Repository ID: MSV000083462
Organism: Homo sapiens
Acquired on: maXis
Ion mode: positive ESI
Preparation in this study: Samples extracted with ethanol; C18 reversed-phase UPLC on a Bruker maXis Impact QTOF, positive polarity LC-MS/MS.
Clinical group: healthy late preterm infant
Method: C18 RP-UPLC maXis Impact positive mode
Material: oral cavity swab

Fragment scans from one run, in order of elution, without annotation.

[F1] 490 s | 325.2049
- 135.1187/151
- 184.2104/126
- 186.2253/1000
- 187.2277/148
- 325.2036/486

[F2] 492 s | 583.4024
- 89.0619/15
- 133.0846/16
- 175.1377/18
- 267.1593/26
- 331.2158/17
- 447.2973/15
- 580.3900/31
- 580.8949/21
- 581.4125/17
- 583.4034/1000

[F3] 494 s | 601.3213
- 179.0708/119
- 259.0385/162
- 315.1021/401
- 316.1057/54
- 471.1842/94
- 499.2522/101
- 501.2672/49
- 527.2470/161
- 545.2576/166
- 601.3218/1000

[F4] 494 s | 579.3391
- 180.9925/467
- 199.0039/89
- 219.0090/84
- 235.0041/349
- 237.0557/93
- 244.9883/197
- 262.9994/1000
- 264.0028/92
- 319.0631/148
- 449.2015/82

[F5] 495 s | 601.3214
- 179.0711/124
- 259.0384/160
- 315.1022/402
- 316.1056/51
- 471.1835/102
- 499.2516/106
- 501.2662/46
- 527.2469/163
- 545.2572/168
- 601.3212/1000

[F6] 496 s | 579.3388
- 162.9817/77
- 180.9927/477
- 199.0033/90
- 219.0091/88
- 235.0039/329
- 237.0558/83
- 244.9885/186
- 262.9994/1000
- 264.0030/94
- 319.0630/145

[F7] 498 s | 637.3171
- 147.1190/71
- 337.0285/235
- 393.0928/319
- 394.0959/59
- 525.1887/282
- 526.1917/91
- 581.2521/1000
- 582.2558/330
- 583.2587/66
- 637.3154/399

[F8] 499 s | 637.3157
- 147.1192/75
- 337.0290/297
- 393.0925/344
- 394.0967/59
- 469.1256/62
- 525.1883/304
- 526.1934/88
- 581.2518/1000
- 582.2556/348
- 637.3145/355

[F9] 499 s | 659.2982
- 309.2835/27
- 582.2683/15
- 583.2545/46
- 601.3259/23
- 639.3171/42
- 656.4531/27
- 657.3781/16
- 657.4617/117
- 659.2983/1000

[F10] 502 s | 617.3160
- 179.0705/150
- 269.1393/279
- 315.1010/339
- 393.9760/228
- 455.9932/212
- 476.0019/204
- 477.9965/366
- 540.0137/944
- 558.0255/337
- 617.3168/1000

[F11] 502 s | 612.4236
- 117.0936/26
- 180.9941/79
- 259.0398/32
- 269.1402/50
- 283.2673/58
- 315.1026/59
- 317.1769/35
- 389.1782/26
- 610.3439/31
- 612.4241/1000

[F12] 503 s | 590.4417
- 117.0942/277
- 143.0367/273
- 180.9921/193
- 209.0602/266
- 227.0942/176
- 379.2160/446
- 397.2239/544
- 533.2637/232
- 587.4208/1000
- 588.4244/296

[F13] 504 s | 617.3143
- 179.0699/130
- 259.0380/126
- 269.1395/194
- 315.1013/272
- 389.1758/146
- 455.9939/119
- 477.9956/211
- 540.0145/630
- 558.0253/224
- 617.3157/1000

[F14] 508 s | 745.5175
- 184.0764/70
- 309.2831/28
- 310.2878/25
- 311.2916/20
- 365.1438/7
- 385.2781/41
- 386.2834/8
- 603.5406/7
- 743.4999/8
- 745.5182/1000

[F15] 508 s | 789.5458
- 184.0763/460
- 185.0761/24
- 309.2816/33
- 310.2847/52
- 337.1110/40
- 445.2380/24
- 475.3285/31
- 551.3323/24
- 605.5576/23
- 789.5454/1000

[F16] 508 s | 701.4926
- 133.0876/5
- 184.0762/172
- 309.2850/15
- 310.2892/25
- 311.2899/14
- 337.1083/5
- 365.1425/9
- 699.4832/9
- 701.4912/1000

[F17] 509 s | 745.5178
- 133.0895/14
- 184.0763/138
- 309.2852/25
- 310.2838/30
- 311.2908/14
- 385.2800/93
- 386.2854/22
- 743.4377/10
- 743.4994/15
- 745.5192/1000

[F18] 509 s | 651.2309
- 133.0870/16
- 184.0756/56
- 309.2829/303
- 310.2863/53
- 337.1101/1000
- 338.1130/192
- 339.1170/24
- 649.4443/12

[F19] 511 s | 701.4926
- 125.0023/11
- 184.0758/669
- 185.0787/34
- 309.2820/28
- 310.2852/33
- 311.2896/13
- 335.2684/10
- 365.1414/18
- 699.4822/25
- 701.4901/1000

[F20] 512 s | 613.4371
- 283.2701/5
- 309.2833/9
- 310.2883/6
- 311.2901/13
- 317.1757/14
- 611.3448/9
- 611.4171/119
- 611.9167/64
- 613.4379/1000

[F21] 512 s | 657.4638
- 163.0782/9
- 309.2847/29
- 310.2877/36
- 311.2766/9
- 337.1114/8
- 338.1091/11
- 365.1473/7
- 611.4133/8
- 655.4468/12
- 657.4641/1000

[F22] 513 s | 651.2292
- 133.0884/13
- 184.0761/43
- 309.2840/125
- 310.2860/35
- 337.1094/1000
- 338.1123/210
- 339.1149/27
- 648.4246/12
- 649.4432/12

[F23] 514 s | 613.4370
- 283.2682/13
- 309.2883/30
- 311.2920/18
- 317.1770/43
- 337.1121/8
- 611.3361/14
- 611.4158/178
- 611.9179/107
- 613.4374/1000

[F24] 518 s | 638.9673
- 117.0933/687
- 175.1362/356
- 313.2010/317
- 325.2043/1000
- 337.1066/464
- 389.2567/400
- 447.3000/485
- 505.3401/445
- 563.3858/325
- 621.4294/347

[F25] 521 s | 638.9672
- 117.0915/371
- 175.1364/213
- 325.2033/1000
- 337.1093/616
- 389.2584/295
- 621.4324/212
- 635.4196/195
- 635.5013/196
- 636.4926/189
- 637.3561/205

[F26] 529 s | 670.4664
- 117.0931/31
- 175.1369/26
- 365.1393/21
- 389.2544/24
- 447.2965/37
- 505.3397/21
- 563.3793/23
- 621.4252/18
- 667.5177/27
- 670.4647/1000

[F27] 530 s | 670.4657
- 117.0915/29
- 175.1337/22
- 233.1770/17
- 389.2570/31
- 407.2107/26
- 447.2991/28
- 505.3432/24
- 621.4266/20
- 667.5167/17
- 670.4659/1000

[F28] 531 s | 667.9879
- 117.0927/1000
- 175.1339/842
- 233.1794/405
- 365.1415/468
- 389.2556/551
- 447.2962/591
- 505.3414/453
- 563.3831/514
- 621.4291/410
- 664.5634/514

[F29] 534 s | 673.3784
- 184.0768/35
- 337.1093/44
- 365.1395/59
- 407.2092/99
- 669.4600/25
- 669.9612/245
- 670.4644/1000
- 670.9661/717
- 671.4690/339
- 673.3778/197

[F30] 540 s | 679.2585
- 87.0445/20
- 108.0877/31
- 117.0918/43
- 157.1226/19
- 175.1346/30
- 337.1085/501
- 338.1111/85
- 365.1403/1000
- 366.1431/220
- 367.1470/32

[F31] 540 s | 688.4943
- 117.0915/256
- 175.1355/181
- 389.2544/152
- 447.2986/176
- 505.3376/194
- 549.4928/113
- 563.3824/123
- 679.4667/104
- 686.4600/1000
- 686.9611/702

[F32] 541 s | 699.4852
- 117.0927/46
- 157.1055/23
- 175.1348/31
- 184.0749/432
- 389.2520/36
- 447.2981/32
- 505.3386/29
- 563.3829/25
- 679.4700/19
- 699.4847/1000

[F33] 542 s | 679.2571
- 87.0447/36
- 99.0813/26
- 108.0865/43
- 115.0761/34
- 117.0920/57
- 175.1357/46
- 337.1082/463
- 338.1110/120
- 365.1398/1000
- 366.1435/203

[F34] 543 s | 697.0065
- 117.0918/1000
- 157.1042/441
- 175.1349/647
- 389.2548/593
- 447.2980/768
- 505.3409/629
- 563.3841/517
- 621.4280/441
- 693.4649/565
- 694.4653/604

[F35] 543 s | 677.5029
- 87.0454/47
- 108.0872/38
- 115.0761/35
- 117.0917/77
- 157.1237/54
- 175.1351/49
- 337.1083/430
- 338.1117/77
- 365.1399/1000
- 366.1427/159

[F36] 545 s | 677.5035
- 87.0458/30
- 99.0810/22
- 108.0870/33
- 117.0921/50
- 175.1346/39
- 184.0754/21
- 337.1075/508
- 338.1104/57
- 365.1396/1000
- 366.1424/183

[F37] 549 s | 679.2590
- 87.0449/19
- 184.0743/15
- 243.1011/14
- 337.1078/454
- 338.1110/84
- 365.1394/1000
- 366.1425/216
- 367.1460/28
- 677.4025/12
- 677.4670/35

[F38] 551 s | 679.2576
- 184.0750/22
- 283.2645/11
- 337.1081/528
- 338.1108/90
- 365.1399/1000
- 366.1429/228
- 367.1469/34
- 677.4630/20

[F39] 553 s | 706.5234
- 108.0867/45
- 117.0915/79
- 157.1239/51
- 175.1341/88
- 184.0749/1000
- 185.0786/63
- 365.1400/461
- 366.1435/94
- 702.9648/82
- 703.4687/51

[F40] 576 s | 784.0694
- 117.0922/247
- 175.1341/229
- 184.0748/1000
- 186.1251/126
- 389.2563/124
- 447.2968/198
- 505.3385/134
- 563.3788/142
- 621.4212/128
- 679.4654/115

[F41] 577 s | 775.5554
- 117.0918/1000
- 175.1339/861
- 233.1765/497
- 389.2522/690
- 447.2957/871
- 505.3382/896
- 563.3799/648
- 621.4225/593
- 679.4651/513
- 737.5075/467

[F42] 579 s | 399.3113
- 109.1000/42
- 115.9656/76
- 184.0745/41
- 396.4613/127
- 399.3109/1000

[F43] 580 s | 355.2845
- 148.9796/41
- 174.9917/54
- 184.0742/98
- 189.0039/39
- 355.2847/1000

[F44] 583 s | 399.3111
- 133.9743/50
- 147.1175/44
- 169.0187/33
- 396.4644/107
- 397.2914/39
- 397.4633/73
- 399.3102/1000

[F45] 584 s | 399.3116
- 115.9687/34
- 379.3094/28
- 396.4612/134
- 397.4660/66
- 399.3116/1000

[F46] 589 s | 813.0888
- 117.0913/872
- 175.1343/822
- 186.1264/559
- 233.1754/592
- 389.2520/713
- 447.2949/1000
- 505.3379/932
- 563.3804/819
- 621.4202/804
- 679.4644/838

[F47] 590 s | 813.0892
- 117.0920/944
- 175.1343/730
- 186.1261/542
- 389.2541/683
- 447.2954/1000
- 505.3389/974
- 563.3807/865
- 621.4236/808
- 679.4641/655
- 737.5059/544

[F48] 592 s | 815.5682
- 117.0915/44
- 175.1337/36
- 389.2541/51
- 447.2964/60
- 505.3370/66
- 563.3792/52
- 621.4209/57
- 679.4611/53
- 737.5078/37
- 815.5666/1000

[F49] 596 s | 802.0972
- 117.0916/589
- 175.1336/397
- 233.1759/232
- 389.2524/359
- 447.2928/401
- 505.3375/383
- 563.3799/297
- 621.4224/322
- 679.4633/241
- 800.5422/1000

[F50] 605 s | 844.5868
- 117.0904/55
- 175.1333/56
- 389.2529/58
- 447.2958/71
- 505.3387/76
- 563.3793/75
- 621.4218/62
- 679.4636/70
- 737.5008/43
- 844.5864/1000

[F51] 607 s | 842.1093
- 117.0905/1000
- 157.1058/637
- 175.1322/756
- 186.1237/601
- 233.1743/727
- 389.2563/647
- 447.2955/777
- 505.3377/896
- 621.4248/828
- 679.4709/726

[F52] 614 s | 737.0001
- 89.0589/76
- 117.0916/76
- 133.0871/117
- 144.0785/132
- 157.1230/36
- 166.0926/77
- 177.1136/42
- 188.1049/59
- 447.2917/37
- 737.0028/1000

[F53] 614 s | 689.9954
- 89.0605/662
- 133.0864/1000
- 144.0780/645
- 166.0904/335
- 177.1133/783
- 188.1048/238
- 210.1181/130
- 221.1377/214
- 232.1301/152
- 421.2432/228

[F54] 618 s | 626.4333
- 89.0606/41
- 133.0862/57
- 144.0781/42
- 166.0917/26
- 177.1128/41
- 541.0131/43
- 622.0292/17
- 623.0339/533
- 624.0365/144
- 626.4332/1000

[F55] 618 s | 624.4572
- 133.0865/15
- 393.9727/18
- 415.9746/15
- 455.9906/16
- 475.9945/22
- 477.9909/40
- 540.0075/104
- 541.0106/14
- 558.0182/38
- 622.0317/1000

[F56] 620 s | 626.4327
- 89.0606/36
- 133.0866/61
- 144.0777/46
- 177.1134/34
- 541.0104/78
- 559.0244/31
- 622.0285/30
- 623.0339/848
- 624.0361/227
- 626.4326/1000

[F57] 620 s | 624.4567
- 393.9722/20
- 413.9774/13
- 415.9730/13
- 455.9890/16
- 475.9953/23
- 477.9906/38
- 540.0078/102
- 541.0114/12
- 558.0189/37
- 622.0312/1000

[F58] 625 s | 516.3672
- 89.0598/42
- 133.0882/17
- 144.0765/21
- 166.0893/21
- 177.1126/31
- 188.1046/20
- 221.1399/13
- 481.2629/15
- 516.3659/1000

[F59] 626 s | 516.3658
- 89.0606/52
- 133.0873/82
- 481.2690/40
- 516.3661/1000

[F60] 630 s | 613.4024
- 174.0733/655
- 209.0331/314
- 232.1151/320
- 247.0469/329
- 249.0633/366
- 423.1930/305
- 563.3801/361
- 609.7507/366
- 610.0851/1000
- 610.4178/484

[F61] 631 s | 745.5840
- 744.8569/9
- 745.1840/6
- 745.5831/1000
- 745.7263/6

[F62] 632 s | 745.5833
- 133.0868/5
- 745.5831/1000

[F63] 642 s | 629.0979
- 174.0726/61
- 203.0939/58
- 389.2510/58
- 409.2697/63
- 447.2944/88
- 467.3124/56
- 505.3340/75
- 563.3783/63
- 621.4181/74
- 629.0971/1000

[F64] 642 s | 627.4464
- 117.0916/283
- 174.0729/331
- 389.2522/302
- 438.2914/178
- 447.2953/355
- 467.3111/194
- 505.3362/253
- 563.3783/229
- 621.4202/244
- 624.0357/1000

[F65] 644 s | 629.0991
- 174.0726/58
- 380.2494/48
- 389.2515/62
- 409.2690/59
- 438.2883/46
- 447.2942/88
- 505.3353/83
- 563.3761/81
- 621.4196/84
- 629.0976/1000

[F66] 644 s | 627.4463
- 117.0907/393
- 174.0739/411
- 203.0935/372
- 380.2475/315
- 389.2514/392
- 447.2930/462
- 505.3353/472
- 563.3779/345
- 621.4230/453
- 624.0352/1000

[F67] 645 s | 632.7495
- 174.0728/135
- 232.1154/119
- 249.0609/112
- 423.1879/105
- 563.3749/105
- 621.4194/112
- 629.0971/450
- 629.4321/1000
- 629.7677/473
- 630.1049/144

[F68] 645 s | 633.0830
- 174.0726/427
- 203.0928/292
- 249.0643/349
- 307.1060/292
- 505.3372/280
- 563.3763/322
- 621.4205/350
- 629.4323/954
- 629.7673/1000
- 630.1006/590

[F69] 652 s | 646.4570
- 174.0715/719
- 186.1260/608
- 261.1361/545
- 337.1037/1000
- 380.2475/519
- 389.2512/796
- 438.2919/489
- 447.2931/652
- 505.3338/918
- 621.4150/485

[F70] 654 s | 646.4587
- 117.0911/688
- 232.1128/710
- 380.2454/801
- 389.2508/771
- 409.2702/701
- 447.2965/1000
- 467.3117/931
- 505.3333/993
- 563.3804/738
- 621.4205/790

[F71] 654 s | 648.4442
- 117.0924/60
- 174.0720/58
- 337.1076/140
- 389.2526/66
- 438.2899/68
- 447.2940/114
- 505.3378/99
- 563.3759/75
- 621.4199/86
- 648.4455/1000

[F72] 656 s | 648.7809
- 337.1065/177
- 389.2513/169
- 409.2672/92
- 438.2885/80
- 447.2909/123
- 467.3132/87
- 505.3366/115
- 563.3765/108
- 621.4210/137
- 648.7792/1000

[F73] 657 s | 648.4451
- 337.1062/69
- 389.2511/76
- 409.2677/71
- 438.2905/60
- 447.2933/98
- 467.3108/65
- 505.3374/95
- 563.3777/72
- 621.4176/91
- 648.4449/1000

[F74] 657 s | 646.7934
- 117.0908/458
- 175.1333/461
- 380.2459/464
- 389.2538/651
- 409.2684/554
- 438.2908/712
- 447.2938/1000
- 505.3373/788
- 563.3770/550
- 621.4199/596

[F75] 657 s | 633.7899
- 87.0440/379
- 108.0862/1000
- 115.0759/473
- 117.0910/729
- 137.1070/485
- 157.1221/518
- 166.1278/405
- 175.1334/576
- 447.2931/420
- 505.3364/393

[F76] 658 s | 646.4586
- 117.0910/553
- 380.2480/461
- 389.2516/776
- 409.2695/624
- 438.2905/492
- 447.2933/1000
- 467.3093/549
- 505.3362/722
- 563.3777/630
- 621.4207/683

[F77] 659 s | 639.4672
- 117.0913/730
- 380.2453/588
- 389.2520/855
- 409.2683/804
- 438.2895/725
- 447.2928/1000
- 496.3340/454
- 505.3353/657
- 563.3818/460
- 621.4204/433

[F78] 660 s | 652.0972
- 174.0720/86
- 203.0917/76
- 249.0633/95
- 261.1364/70
- 337.1066/227
- 621.4210/83
- 648.4469/837
- 648.7805/1000
- 649.1140/575
- 649.4493/226

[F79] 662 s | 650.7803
- 174.0714/33
- 203.0930/30
- 249.0635/31
- 337.1050/106
- 563.3754/33
- 621.4200/33
- 648.1110/808
- 648.4459/1000
- 648.7790/603
- 649.1138/258

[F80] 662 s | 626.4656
- 117.0906/34
- 476.9973/21
- 477.9950/22
- 478.9936/23
- 540.0068/32
- 541.0114/103
- 559.0185/22
- 622.0306/39
- 623.0333/1000
- 624.0363/257

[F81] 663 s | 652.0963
- 174.0733/106
- 203.0922/75
- 307.1051/86
- 337.1059/220
- 365.1465/77
- 621.4184/79
- 648.4457/729
- 648.7790/1000
- 649.1132/531
- 649.4492/219

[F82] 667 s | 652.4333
- 174.0717/141
- 232.1133/121
- 337.1066/1000
- 338.1085/234
- 563.3811/139
- 621.4203/163
- 648.7786/367
- 649.1138/632
- 649.4476/363
- 649.7842/135

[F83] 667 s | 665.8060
- 117.0921/667
- 232.1126/695
- 389.2503/1000
- 409.2650/604
- 447.2973/772
- 467.8128/576
- 496.3299/742
- 505.3349/615
- 563.3760/948
- 621.4147/830

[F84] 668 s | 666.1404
- 115.0759/672
- 117.0904/802
- 331.2057/575
- 380.2492/863
- 389.2545/958
- 438.2876/995
- 447.2964/1000
- 505.3362/800
- 563.3757/993
- 621.4188/974

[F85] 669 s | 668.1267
- 117.0916/89
- 175.1336/90
- 389.2534/97
- 409.2735/93
- 447.2950/115
- 467.3082/114
- 505.3364/120
- 563.3774/133
- 621.4198/111
- 668.1269/1000

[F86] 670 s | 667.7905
- 117.0919/64
- 389.2531/62
- 409.2683/68
- 438.2910/84
- 447.2935/131
- 467.3067/74
- 505.3375/89
- 563.3776/88
- 621.4221/79
- 667.7933/1000

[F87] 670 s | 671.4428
- 155.0798/66
- 203.0913/100
- 232.1149/69
- 365.1454/66
- 667.4581/90
- 667.7938/759
- 668.1288/1000
- 668.4623/681
- 668.7968/181
- 669.1307/83

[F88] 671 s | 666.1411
- 380.2469/741
- 389.2515/599
- 409.2716/665
- 438.2899/630
- 447.2945/1000
- 467.3097/721
- 496.3312/590
- 505.3386/957
- 563.3783/729
- 621.4191/784

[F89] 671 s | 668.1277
- 117.0915/72
- 389.2512/104
- 409.2729/92
- 438.2878/85
- 447.2957/131
- 467.3101/83
- 505.3383/116
- 563.3804/87
- 621.4191/108
- 668.1271/1000

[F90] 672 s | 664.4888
- 380.2467/744
- 389.2507/823
- 409.2679/625
- 438.2906/628
- 447.2952/1000
- 467.3081/668
- 496.3315/612
- 505.3352/823
- 563.3769/692
- 621.4203/739

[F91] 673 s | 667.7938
- 117.0912/58
- 389.2508/70
- 409.2670/58
- 438.2904/53
- 447.2944/94
- 467.3114/70
- 505.3352/73
- 563.3788/80
- 621.4183/76
- 667.7930/1000

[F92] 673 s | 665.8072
- 117.0916/961
- 380.2490/638
- 389.2531/829
- 409.2693/761
- 438.2907/937
- 447.2926/947
- 467.3106/696
- 505.3357/833
- 563.3787/760
- 621.4212/1000

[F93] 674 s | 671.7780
- 174.0727/131
- 203.0939/91
- 232.1144/121
- 505.3348/97
- 655.3572/93
- 667.7964/144
- 668.1272/1000
- 668.4611/835
- 668.7966/386
- 669.1275/104

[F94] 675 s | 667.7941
- 380.2477/48
- 389.2522/49
- 409.2689/68
- 438.2901/62
- 447.2926/80
- 467.3113/49
- 505.3381/72
- 563.3790/62
- 621.4186/73
- 667.7923/1000

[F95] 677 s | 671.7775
- 174.0739/122
- 307.1043/88
- 505.3364/77
- 563.3807/96
- 621.4216/92
- 667.7924/147
- 668.1277/1000
- 668.4599/738
- 668.7947/326
- 669.1329/96

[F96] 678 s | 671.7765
- 174.0733/135
- 232.1133/79
- 249.0626/80
- 447.2931/86
- 621.4210/100
- 667.7935/190
- 668.1273/1000
- 668.4614/812
- 668.7961/304
- 669.1300/81

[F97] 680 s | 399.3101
- 147.1170/49
- 161.1369/30
- 189.0056/41
- 248.0665/28
- 264.0991/36
- 352.6787/106
- 353.1856/31
- 396.3809/27
- 397.2950/25
- 399.3101/1000

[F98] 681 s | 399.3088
- 81.0711/30
- 115.9625/45
- 117.9584/31
- 147.1211/30
- 173.1358/32
- 264.1027/42
- 352.6820/114
- 353.1825/49
- 393.9904/31
- 399.3076/1000

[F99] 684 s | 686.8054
- 117.0894/70
- 175.1315/52
- 186.1254/84
- 380.2481/72
- 409.2754/69
- 438.2924/62
- 496.3277/59
- 505.3348/83
- 679.4542/69
- 686.8049/1000

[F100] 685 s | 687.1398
- 409.2689/65
- 438.2897/94
- 447.2952/64
- 496.3297/77
- 505.3358/59
- 525.3521/68
- 563.3723/73
- 621.4205/73
- 679.4581/62
- 687.1394/1000

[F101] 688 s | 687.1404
- 389.2527/83
- 438.2874/57
- 447.2947/65
- 467.3102/66
- 496.3328/58
- 505.3343/59
- 563.3801/48
- 621.4209/80
- 679.4647/66
- 687.1403/1000

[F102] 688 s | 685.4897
- 117.0909/562
- 389.2531/700
- 409.2661/579
- 438.2908/623
- 447.2975/1000
- 496.3296/636
- 505.3333/624
- 563.3810/799
- 621.4208/604
- 679.4609/891

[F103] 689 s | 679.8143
- 175.1321/151
- 337.1037/377
- 365.1375/1000
- 366.1409/192
- 389.2540/156
- 409.2696/191
- 438.2924/266
- 447.2953/208
- 496.3330/168
- 505.3364/187

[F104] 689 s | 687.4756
- 117.0922/87
- 389.2547/92
- 409.2711/116
- 438.2909/137
- 447.2959/119
- 467.3133/86
- 505.3352/106
- 621.4229/116
- 679.4628/100
- 687.4745/1000

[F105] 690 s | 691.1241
- 174.0731/88
- 307.1068/89
- 563.3834/82
- 597.3106/73
- 679.4647/102
- 687.1378/194
- 687.4755/1000
- 687.8090/943
- 688.1439/467
- 688.4785/167

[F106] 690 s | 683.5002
- 117.0913/758
- 389.2519/684
- 409.2690/660
- 438.2899/793
- 447.2936/749
- 467.3117/654
- 505.3374/1000
- 563.3758/703
- 621.4198/726
- 679.4609/774

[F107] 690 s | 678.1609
- 117.0912/191
- 337.1050/496
- 365.1381/1000
- 366.1385/185
- 389.2494/225
- 409.2704/233
- 438.2925/259
- 467.3106/220
- 496.3322/208
- 505.3377/233

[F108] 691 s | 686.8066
- 117.0917/59
- 389.2526/66
- 438.2901/67
- 447.2953/68
- 467.3114/68
- 496.3318/57
- 505.3336/67
- 621.4160/75
- 679.4600/79
- 686.8061/1000

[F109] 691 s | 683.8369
- 117.0912/607
- 380.2476/585
- 389.2514/772
- 409.2679/703
- 438.2907/1000
- 447.2957/965
- 467.3081/822
- 505.3362/805
- 621.4213/708
- 679.4603/891

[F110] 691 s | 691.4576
- 174.0715/106
- 203.0946/119
- 232.1136/110
- 505.3373/113
- 621.4153/135
- 679.4620/117
- 687.4763/196
- 687.8094/1000
- 688.1456/498
- 688.4795/201

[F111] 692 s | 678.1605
- 117.0914/283
- 175.1333/260
- 337.1045/796
- 365.1385/1000
- 366.1400/251
- 409.2708/279
- 438.2905/400
- 447.2952/345
- 467.3138/303
- 505.3348/236

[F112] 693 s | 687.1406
- 389.2515/52
- 409.2674/59
- 438.2894/58
- 447.2925/73
- 467.3062/47
- 505.3369/61
- 563.3787/62
- 621.4188/61
- 679.4623/64
- 687.1400/1000

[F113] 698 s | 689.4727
- 247.0490/12
- 409.2641/14
- 505.3335/14
- 563.3769/15
- 621.4190/17
- 679.4641/23
- 686.8047/726
- 687.1392/1000
- 687.4740/551
- 687.8087/266

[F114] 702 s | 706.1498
- 157.1215/51
- 365.1382/772
- 366.1405/132
- 409.2673/55
- 447.2955/67
- 467.8112/45
- 496.8340/48
- 621.4177/58
- 679.4751/65
- 706.1543/1000

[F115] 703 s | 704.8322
- 175.1340/106
- 186.1240/94
- 365.1372/1000
- 366.1390/118
- 380.2518/83
- 438.2875/94
- 447.2956/133
- 496.3335/101
- 563.3834/108
- 679.4669/96

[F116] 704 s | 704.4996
- 365.1376/1000
- 366.1412/144
- 380.2502/164
- 438.2932/141
- 438.7914/173
- 447.2958/155
- 467.8197/144
- 505.3331/186
- 525.3574/166
- 679.4567/187

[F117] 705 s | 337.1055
- 115.9652/45
- 335.1834/109
- 337.1059/1000

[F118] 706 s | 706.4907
- 365.1360/309
- 389.2513/48
- 409.2675/54
- 467.3104/73
- 467.8137/46
- 496.3320/67
- 505.3382/51
- 563.3785/74
- 679.4611/64
- 706.4854/1000
